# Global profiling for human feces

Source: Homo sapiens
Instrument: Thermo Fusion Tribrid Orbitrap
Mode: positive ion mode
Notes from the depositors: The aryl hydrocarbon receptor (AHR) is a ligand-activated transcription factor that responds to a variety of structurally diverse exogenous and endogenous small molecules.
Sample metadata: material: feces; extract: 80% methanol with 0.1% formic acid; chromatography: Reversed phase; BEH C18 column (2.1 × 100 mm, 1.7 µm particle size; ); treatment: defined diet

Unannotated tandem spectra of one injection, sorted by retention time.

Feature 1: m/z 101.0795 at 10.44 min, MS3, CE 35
77.0009 [100.00]
61.2892 [98.73]
69.6388 [98.63]
76.8207 [95.70]
85.2351 [91.02]
83.5647 [90.09]
75.6568 [85.50]
54.2106 [82.62]
79.2152 [80.96]
71.4420 [80.37]
90.2670 [80.37]
95.0207 [80.03]
55.2998 [79.25]
50.8262 [78.27]

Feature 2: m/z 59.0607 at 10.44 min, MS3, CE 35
53.0757 [100.00]
52.9785 [72.85]
56.3851 [72.61]
53.3212 [65.82]
52.4574 [50.98]

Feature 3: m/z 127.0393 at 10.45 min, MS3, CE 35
127.0389 [100.00]
53.0388 [9.96]
109.0286 [9.50]
82.1035 [8.83]
54.1177 [8.58]
56.4405 [7.49]

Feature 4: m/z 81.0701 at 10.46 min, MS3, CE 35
53.0390 [100.00]
79.0549 [81.64]
53.0011 [71.24]

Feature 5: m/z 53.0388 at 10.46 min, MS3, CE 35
51.0232 [100.00]

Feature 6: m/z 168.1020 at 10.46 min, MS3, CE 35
108.0810 [100.00]
55.0182 [8.04]
122.0968 [3.86]
109.0892 [2.44]

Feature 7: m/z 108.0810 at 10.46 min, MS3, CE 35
108.0810 [100.00]
93.0577 [35.94]
67.0546 [24.01]
65.0388 [23.47]
79.0546 [16.47]
81.0701 [11.30]
53.0391 [7.93]
52.2393 [4.04]

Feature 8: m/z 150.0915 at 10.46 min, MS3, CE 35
108.0810 [100.00]
150.0914 [59.91]
55.0182 [4.58]
148.1785 [3.63]
122.0963 [3.55]
67.0543 [2.95]
107.0732 [2.85]
81.0693 [2.26]
86.2737 [2.16]
140.6534 [2.07]

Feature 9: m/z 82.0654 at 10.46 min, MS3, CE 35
82.0656 [100.00]
82.2142 [82.57]

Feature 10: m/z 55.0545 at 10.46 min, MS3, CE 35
52.7187 [100.00]
51.3139 [89.55]
52.0617 [87.70]

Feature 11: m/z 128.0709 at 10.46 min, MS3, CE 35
78.3037 [100.00]
80.9016 [91.60]

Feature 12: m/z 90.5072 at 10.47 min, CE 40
57.9352 [100.00]
56.9650 [88.77]
72.0811 [68.21]

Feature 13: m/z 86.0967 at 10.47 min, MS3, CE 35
86.0962 [100.00]
61.7982 [74.80]
75.5962 [69.53]
68.7225 [66.60]
64.6592 [66.46]
83.3171 [63.57]
54.2133 [63.23]
72.0037 [61.38]
65.3380 [60.01]
70.9556 [59.42]
73.2857 [58.74]
52.5790 [58.54]
65.1136 [58.45]
78.8057 [57.86]

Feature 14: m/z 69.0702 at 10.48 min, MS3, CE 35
66.0852 [100.00]

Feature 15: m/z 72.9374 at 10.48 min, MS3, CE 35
72.9374 [100.00]
59.0099 [52.44]

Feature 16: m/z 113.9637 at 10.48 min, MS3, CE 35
72.9376 [100.00]
51.4474 [80.27]

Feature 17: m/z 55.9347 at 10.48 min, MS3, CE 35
51.6461 [100.00]
50.5072 [96.33]
53.2066 [95.05]
51.6387 [94.46]
54.1321 [81.87]

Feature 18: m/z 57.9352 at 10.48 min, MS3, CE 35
51.6322 [100.00]
52.4583 [90.97]
50.6029 [85.40]
51.3632 [81.88]
53.2792 [81.25]
56.3058 [73.97]

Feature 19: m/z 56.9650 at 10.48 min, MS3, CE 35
56.9649 [100.00]
54.9374 [68.99]
52.1667 [66.99]
54.0296 [61.67]
52.6697 [55.91]

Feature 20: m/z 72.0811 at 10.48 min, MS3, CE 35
62.6970 [100.00]
59.7461 [94.09]
59.0703 [92.82]
54.3244 [92.43]
61.4924 [89.45]
69.9350 [88.77]
62.5590 [88.23]
55.2865 [87.06]
50.8477 [86.91]
56.2613 [84.96]
62.0260 [83.15]
51.9895 [80.37]
53.5391 [72.85]
53.0382 [71.68]

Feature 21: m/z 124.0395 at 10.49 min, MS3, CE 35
124.0396 [100.00]
80.0498 [48.29]
78.0343 [29.71]
96.0450 [11.42]
112.7078 [5.53]

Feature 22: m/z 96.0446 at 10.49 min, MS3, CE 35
96.0445 [100.00]
78.0343 [18.90]
68.0501 [12.81]

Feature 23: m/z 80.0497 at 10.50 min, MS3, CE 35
80.0497 [100.00]
53.0389 [18.80]
78.0347 [3.36]
56.8737 [2.75]

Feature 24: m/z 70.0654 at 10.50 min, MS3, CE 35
70.0653 [100.00]
50.3684 [7.39]
68.1829 [7.03]

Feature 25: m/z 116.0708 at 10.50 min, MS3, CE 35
101.5611 [100.00]
85.1342 [84.77]
96.8525 [84.08]
61.0844 [76.12]
50.1035 [75.34]

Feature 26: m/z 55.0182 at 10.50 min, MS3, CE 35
51.6858 [100.00]
50.4252 [84.86]
50.7061 [83.50]
50.7393 [76.46]

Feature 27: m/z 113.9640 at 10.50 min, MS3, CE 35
72.9377 [100.00]
56.0032 [19.75]
91.3501 [14.81]

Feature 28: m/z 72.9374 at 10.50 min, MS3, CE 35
72.9375 [100.00]
55.9349 [51.07]

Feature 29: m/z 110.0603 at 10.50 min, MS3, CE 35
110.0602 [100.00]
79.0994 [28.71]
95.6807 [28.39]

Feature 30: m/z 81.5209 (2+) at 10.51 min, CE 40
56.9651 [100.00]
58.5048 [39.70]
67.5101 [22.19]
53.0389 [13.45]
79.0545 [12.35]
70.0129 [7.18]
79.0180 [4.17]
76.5153 [4.16]
54.2881 [2.20]

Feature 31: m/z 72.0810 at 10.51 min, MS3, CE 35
72.0809 [100.00]
57.0578 [37.01]
55.0546 [30.79]
70.0656 [24.41]

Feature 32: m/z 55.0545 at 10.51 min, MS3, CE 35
52.6027 [100.00]

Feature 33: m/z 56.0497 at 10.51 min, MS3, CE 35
51.7176 [100.00]
52.0708 [87.74]
56.0501 [87.70]
53.2131 [84.91]
54.4954 [75.59]
50.5790 [75.49]
51.1082 [75.00]
50.0092 [74.22]

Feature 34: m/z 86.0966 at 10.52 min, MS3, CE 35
86.0968 [100.00]
57.5024 [22.06]
57.6628 [21.20]

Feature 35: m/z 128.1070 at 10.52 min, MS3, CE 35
89.9751 [100.00]
64.2353 [99.17]
62.3955 [94.14]
71.2735 [89.40]

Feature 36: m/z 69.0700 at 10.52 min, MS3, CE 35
56.3411 [100.00]
65.3644 [98.31]
53.7503 [97.34]
55.7324 [96.98]
57.9255 [96.11]
52.5344 [93.96]
51.8798 [87.46]
58.0208 [87.31]
56.3669 [86.18]
65.8060 [84.08]
63.4209 [82.80]
50.5754 [82.50]
53.8331 [81.83]

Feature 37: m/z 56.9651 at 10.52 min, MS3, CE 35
56.9650 [100.00]
55.3869 [21.96]
50.3300 [18.69]
50.5460 [17.70]
51.4571 [17.25]
53.3630 [13.99]

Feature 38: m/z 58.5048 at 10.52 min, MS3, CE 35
51.8830 [100.00]
54.6994 [91.75]
56.9645 [90.77]
53.0762 [88.13]
55.3025 [84.91]
52.5110 [77.93]

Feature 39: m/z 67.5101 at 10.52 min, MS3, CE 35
55.9235 [100.00]
61.9009 [91.99]
64.6154 [83.64]
52.0210 [82.86]
50.3426 [81.25]
62.2672 [80.57]
51.9396 [80.18]
51.7278 [78.03]
61.2537 [77.10]
60.1090 [77.05]
61.3733 [75.20]
57.6269 [74.27]
54.4231 [73.78]
51.2445 [71.34]

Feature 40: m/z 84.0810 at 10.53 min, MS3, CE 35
84.0810 [100.00]
56.0496 [43.87]
82.0657 [5.84]
55.0549 [4.91]
53.9358 [2.58]

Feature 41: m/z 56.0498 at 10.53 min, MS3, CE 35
54.1519 [100.00]
51.0899 [77.10]
50.0389 [74.02]
52.5709 [68.46]

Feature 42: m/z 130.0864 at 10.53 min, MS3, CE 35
63.7832 [100.00]
77.5717 [97.68]
81.2332 [97.36]
87.9969 [95.69]
84.4517 [92.02]
59.9717 [91.51]
55.2630 [90.22]
57.2798 [90.22]
100.7974 [87.32]
95.6617 [85.33]
89.5506 [83.33]
85.1895 [82.43]
76.9932 [82.37]
75.9133 [82.18]

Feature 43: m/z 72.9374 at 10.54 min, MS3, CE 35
72.9376 [100.00]
66.7868 [56.20]

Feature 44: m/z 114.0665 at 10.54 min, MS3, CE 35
99.2770 [100.00]
96.9024 [82.37]

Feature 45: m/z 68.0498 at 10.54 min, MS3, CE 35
59.3688 [100.00]
52.9283 [97.07]
57.0376 [87.70]
53.2333 [84.67]
59.9225 [84.18]
60.1818 [82.52]
51.0054 [79.39]
51.4149 [78.81]
62.9990 [72.56]
57.3797 [71.48]
52.6185 [69.38]
54.0242 [68.90]
65.2467 [68.51]
55.3707 [67.92]

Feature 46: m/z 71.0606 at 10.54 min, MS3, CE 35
71.0610 [100.00]
56.0375 [40.16]

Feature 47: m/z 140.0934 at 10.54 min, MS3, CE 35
140.0940 [100.00]
71.0605 [55.71]
63.1022 [44.43]

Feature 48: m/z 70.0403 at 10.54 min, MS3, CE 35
67.4591 [100.00]
59.6954 [96.19]
57.7885 [92.33]
65.5197 [91.31]
51.6305 [85.60]
61.6283 [85.60]
63.3983 [84.77]
52.0412 [82.47]
66.7558 [79.10]
51.9261 [78.27]
52.0346 [76.42]
50.8911 [75.88]
65.5034 [74.32]
61.9400 [73.05]

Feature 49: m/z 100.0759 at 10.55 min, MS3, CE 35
100.0760 [100.00]
56.0498 [53.52]
65.5909 [16.55]

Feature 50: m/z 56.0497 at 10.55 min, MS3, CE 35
56.0496 [100.00]
52.8429 [61.57]

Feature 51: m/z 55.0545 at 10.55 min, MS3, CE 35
53.1140 [100.00]
50.9344 [88.18]
51.5314 [86.35]

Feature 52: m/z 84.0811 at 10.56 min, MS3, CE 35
75.1588 [100.00]
70.3578 [99.66]
73.5225 [99.07]
57.3314 [97.89]
55.3169 [97.06]
68.1776 [95.45]
72.0103 [95.25]
63.8491 [94.52]
68.1684 [92.12]
57.0670 [90.74]
59.9976 [88.39]
72.5472 [87.41]
59.1545 [87.27]
64.3132 [84.92]

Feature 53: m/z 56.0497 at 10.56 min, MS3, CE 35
50.4115 [100.00]
53.8135 [71.44]
54.0593 [67.92]
52.5719 [64.84]
52.9395 [64.21]

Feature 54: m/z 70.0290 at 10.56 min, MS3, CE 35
53.4483 [100.00]

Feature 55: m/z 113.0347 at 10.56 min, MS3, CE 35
61.9384 [100.00]
72.8427 [92.92]
97.2557 [91.99]
50.2061 [85.21]
74.7584 [83.64]
79.6767 [82.13]
58.2282 [81.45]
78.5813 [80.03]
108.9724 [78.91]
57.0944 [78.22]
62.4638 [77.25]
60.2302 [76.17]
60.3320 [75.73]
57.7637 [75.54]

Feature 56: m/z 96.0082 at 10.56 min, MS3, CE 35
51.2846 [100.00]
67.7977 [97.02]

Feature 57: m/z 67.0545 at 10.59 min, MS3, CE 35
51.0233 [100.00]
67.0544 [50.15]

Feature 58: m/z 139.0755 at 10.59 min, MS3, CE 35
55.0547 [100.00]
73.0743 [30.57]
93.0702 [28.39]

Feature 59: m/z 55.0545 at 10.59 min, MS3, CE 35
51.0234 [100.00]

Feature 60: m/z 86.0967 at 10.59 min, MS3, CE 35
86.0959 [100.00]
56.0469 [98.34]
71.8137 [89.75]
58.5191 [86.67]
55.3230 [86.04]
58.2997 [85.21]
70.7945 [84.62]
67.5399 [84.33]
56.9572 [83.54]
66.8531 [81.49]
82.1757 [81.20]
57.6740 [80.22]
71.5694 [78.71]
64.5054 [78.61]

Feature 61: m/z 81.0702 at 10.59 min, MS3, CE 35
53.8311 [100.00]
52.4112 [80.96]
64.4572 [80.13]
64.0512 [77.98]
63.7518 [75.34]
75.3056 [74.32]
61.8413 [73.97]
65.5285 [72.36]
68.7713 [71.39]
62.4783 [70.90]
50.9396 [70.65]
78.3419 [69.48]
70.8685 [68.12]
56.6503 [67.82]

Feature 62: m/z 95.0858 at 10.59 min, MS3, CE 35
67.0546 [100.00]
55.0542 [83.45]
71.4069 [62.60]

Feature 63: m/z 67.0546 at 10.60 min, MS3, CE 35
53.2372 [100.00]
53.6906 [86.72]
51.0233 [80.96]
64.9143 [79.30]

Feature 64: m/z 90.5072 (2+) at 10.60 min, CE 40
56.9651 [100.00]
72.0808 [82.76]
57.9352 [56.25]
115.9647 [40.14]
67.5101 [37.30]
178.2738 [33.64]
98.9615 [28.37]

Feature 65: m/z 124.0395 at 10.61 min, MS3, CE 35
124.0393 [100.00]
80.0499 [48.73]
78.0342 [31.84]
96.0451 [11.40]
110.9920 [7.51]

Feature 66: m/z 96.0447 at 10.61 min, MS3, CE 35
96.0446 [100.00]
78.0343 [15.50]
68.0497 [12.17]
51.2432 [5.71]
67.8419 [5.13]

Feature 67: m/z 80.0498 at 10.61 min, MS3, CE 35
80.0497 [100.00]
53.0390 [19.67]

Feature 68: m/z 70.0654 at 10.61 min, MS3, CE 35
70.0653 [100.00]
66.6421 [8.04]
58.8107 [7.43]
52.3732 [6.60]
52.5707 [5.93]
54.5861 [5.84]
67.6609 [5.69]
55.9423 [5.34]

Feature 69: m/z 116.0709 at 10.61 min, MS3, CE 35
90.5598 [100.00]
64.0043 [93.36]
82.5065 [87.11]
57.5763 [82.42]

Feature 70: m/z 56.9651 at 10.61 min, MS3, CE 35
53.1386 [100.00]

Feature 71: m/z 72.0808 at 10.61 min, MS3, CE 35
56.0772 [100.00]
59.4920 [93.51]
57.2443 [90.38]
68.1351 [87.50]
58.7668 [82.67]
69.0369 [80.47]
52.2602 [80.42]
57.9660 [80.27]
51.0005 [77.83]
54.1754 [75.88]
56.9573 [73.68]
69.0195 [72.95]
66.9706 [72.36]
64.0347 [72.22]

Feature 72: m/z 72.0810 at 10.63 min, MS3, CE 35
72.0810 [100.00]
57.0577 [33.25]
55.0547 [29.59]
56.0498 [18.63]
70.0650 [13.06]

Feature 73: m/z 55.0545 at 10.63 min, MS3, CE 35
53.2073 [100.00]
52.3110 [90.53]
52.6239 [81.64]
50.3040 [72.22]

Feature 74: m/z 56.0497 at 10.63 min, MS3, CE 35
56.0498 [100.00]
53.8853 [95.21]
50.2349 [80.47]
53.8715 [80.42]
54.4396 [79.88]
52.8112 [71.29]
51.3422 [70.21]
54.0064 [64.40]
52.3636 [60.79]

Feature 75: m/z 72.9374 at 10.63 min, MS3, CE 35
72.9370 [100.00]
65.5887 [56.54]

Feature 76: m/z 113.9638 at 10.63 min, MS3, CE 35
72.9377 [100.00]
58.8633 [68.55]

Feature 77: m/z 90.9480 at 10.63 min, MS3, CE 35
77.5295 [100.00]
65.5604 [83.25]

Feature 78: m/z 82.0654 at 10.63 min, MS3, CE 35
55.0544 [100.00]
54.2323 [71.97]
67.0420 [70.36]
64.8257 [67.87]
63.9736 [66.65]
63.8229 [65.82]
70.8264 [65.72]
62.4768 [65.62]
73.3808 [64.50]
80.1196 [63.13]
71.8692 [62.94]
77.7704 [62.70]
73.9803 [61.96]
70.6908 [61.91]

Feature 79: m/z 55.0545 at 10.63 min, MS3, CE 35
53.3049 [100.00]
50.0830 [89.13]
52.5751 [87.04]
50.2342 [84.36]
52.4000 [83.07]
52.5037 [81.31]

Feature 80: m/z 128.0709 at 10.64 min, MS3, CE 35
63.7156 [100.00]
53.4056 [85.16]

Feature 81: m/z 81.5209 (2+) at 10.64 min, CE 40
56.9650 [100.00]
58.5048 [37.84]
67.5101 [27.95]
53.0388 [13.10]
79.0544 [10.91]
70.0129 [7.41]
79.0179 [3.81]
90.1179 [2.73]
54.1907 [2.48]
111.7428 [2.46]
128.0821 [2.45]
115.1895 [2.39]
133.2454 [2.27]

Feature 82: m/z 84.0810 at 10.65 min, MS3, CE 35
84.0809 [100.00]
56.0497 [46.51]
82.0652 [7.94]
55.0548 [7.19]
81.7649 [2.98]
66.0277 [2.94]

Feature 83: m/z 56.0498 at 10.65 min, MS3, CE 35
50.4362 [100.00]
51.2823 [90.23]
50.2771 [83.84]
51.4308 [80.32]

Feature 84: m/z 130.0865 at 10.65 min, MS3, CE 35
81.4858 [100.00]
86.6878 [95.95]
122.8297 [94.19]
57.3554 [93.85]

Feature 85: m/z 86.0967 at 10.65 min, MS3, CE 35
86.0966 [100.00]
85.2530 [30.66]
84.7089 [25.73]

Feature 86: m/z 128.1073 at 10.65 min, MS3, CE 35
120.0688 [100.00]
70.4102 [97.07]
59.1108 [97.02]
91.0154 [93.75]
101.8852 [91.89]
116.9906 [89.55]

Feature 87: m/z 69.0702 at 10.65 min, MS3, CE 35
67.0730 [100.00]
50.8752 [92.53]
65.4143 [92.29]
66.5552 [89.45]
53.0331 [85.11]
55.1697 [84.13]
54.4421 [78.71]
55.8382 [78.66]
56.3140 [77.20]
62.2626 [75.93]
52.7145 [71.92]
53.2368 [71.92]

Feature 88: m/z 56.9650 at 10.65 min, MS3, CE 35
56.9650 [100.00]
52.9852 [12.21]

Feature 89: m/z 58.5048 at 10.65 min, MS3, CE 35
50.2270 [100.00]
51.1982 [91.31]
56.8063 [91.26]
53.9893 [87.99]
56.5371 [87.70]
56.2760 [79.30]

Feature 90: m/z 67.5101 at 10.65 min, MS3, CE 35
51.4201 [100.00]
53.7953 [93.85]
60.3081 [93.21]
52.5369 [82.52]
52.1951 [75.44]
56.9656 [74.85]
59.5034 [71.78]
53.6514 [68.80]
54.1131 [68.26]
50.8571 [66.55]
60.8994 [66.16]
53.1220 [64.60]
60.7495 [63.72]

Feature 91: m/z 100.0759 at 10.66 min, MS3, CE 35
100.0759 [100.00]
56.0498 [31.35]
92.9522 [13.98]
55.7818 [12.77]
